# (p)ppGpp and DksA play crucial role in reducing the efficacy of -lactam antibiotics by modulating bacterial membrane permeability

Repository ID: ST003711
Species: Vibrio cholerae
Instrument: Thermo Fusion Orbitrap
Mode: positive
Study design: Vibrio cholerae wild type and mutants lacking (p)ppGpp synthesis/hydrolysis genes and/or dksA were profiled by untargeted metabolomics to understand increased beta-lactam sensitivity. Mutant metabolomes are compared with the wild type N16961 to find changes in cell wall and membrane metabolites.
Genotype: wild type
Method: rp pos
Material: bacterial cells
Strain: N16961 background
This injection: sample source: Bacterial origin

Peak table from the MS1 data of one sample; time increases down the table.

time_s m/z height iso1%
758 165.0909 1.4e4 -
758 206.0668 7.9e3 -
758 327.0083 6.4e3 -
758 225.0605 6.3e3 -
760 112.9659 6.6e3 -
760 158.0029 6.0e3 -
762 257.2111 8.2e3 -
763 183.1015 1.4e4 -
763 115.0867 7.6e3 -
763 195.1016 7.2e3 -
765 267.2319 7.5e3 -
765 191.1642 5.7e3 -
767 265.2162 6.9e3 -
767 521.1363 6.7e3 -
767 175.1118 5.9e3 -
769 171.0334 7.5e3 -
769 173.1536 5.7e3 -
770 129.0543 1.0e4 -
774 165.0910 1.7e4 -
774 185.0057 7.4e3 -
774 127.0866 6.1e3 -
776 102.0092 5.2e3 -
778 179.1065 6.8e3 -
778 165.1638 6.6e3 -
779 183.1014 1.2e4 -
779 158.1257 8.4e3 -
779 201.1121 7.2e3 -
779 161.0809 7.0e3 -
779 175.0965 6.3e3 -
779 161.9696 6.0e3 -
781 305.2517 8.0e3 -
781 88.9685 6.4e3 -
781 231.1591 6.4e3 -
781 95.0605 6.4e3 -
781 125.0710 6.0e3 -
783 251.2006 7.3e3 -
785 226.1590 7.9e3 -
785 195.1008 6.6e3 -
785 110.0601 6.3e3 -
785 270.2509 6.3e3 -
788 243.2319 7.5e3 -
788 594.1585 7.3e3 -
788 199.0945 6.5e3 -
788 383.1676 5.9e3 -
788 327.0082 5.7e3 -
788 270.2145 5.2e3 -
790 111.0554 6.7e3 -
790 215.2006 6.3e3 -
790 189.1121 5.8e3 -
792 129.0545 1.2e4 -
792 117.0740 6.7e3 -
792 158.0964 5.7e3 -
792 171.0335 5.4e3 -
793 172.1413 5.7e3 -
795 173.0921 7.3e3 -
795 188.0917 5.9e3 -
795 167.0687 5.8e3 -
795 185.0809 5.8e3 -
797 307.1123 7.4e3 -
797 139.1392 7.1e3 -
797 165.1387 6.9e3 -
797 265.2163 6.7e3 -
799 521.1363 7.6e3 -
799 153.0537 6.7e3 -
799 280.0968 6.7e3 -
799 331.2844 6.0e3 -
801 141.0911 2.4e4 -
801 372.1058 2.3e4 -
801 183.1015 1.4e4 -
803 163.0754 6.4e3 -
803 83.0493 6.1e3 -
803 251.2005 5.8e3 -
804 129.0544 1.1e4 -
804 145.0346 6.5e3 -
804 81.0448 6.1e3 -
804 313.2141 5.9e3 -
804 334.1438 5.8e3 -
806 179.1063 6.5e3 -
806 143.0339 5.0e3 -
808 189.1121 6.4e3 -
808 81.0530 6.3e3 -
808 168.9803 6.1e3 -
808 95.0605 5.4e3 -
810 141.0910 2.3e4 -
810 138.0550 7.3e3 -
813 197.1173 6.6e3 -
813 297.2789 5.7e3 -
815 226.1591 6.6e3 -
815 117.0741 6.0e3 -
817 225.1851 9.1e3 -
817 141.0547 6.3e3 -
817 393.2978 6.0e3 -
818 243.2319 6.6e3 -
818 174.0761 6.1e3 -
818 125.0710 5.1e3 -
822 206.0668 5.4e3 -
822 136.1050 5.1e3 -
824 442.3012 6.1e3 -
824 140.9401 5.3e3 -
824 177.1275 5.3e3 -
826 468.1022 6.4e3 -
826 112.0839 5.7e3 -
827 83.0493 5.7e3 -
829 218.1832 7.1e3 -
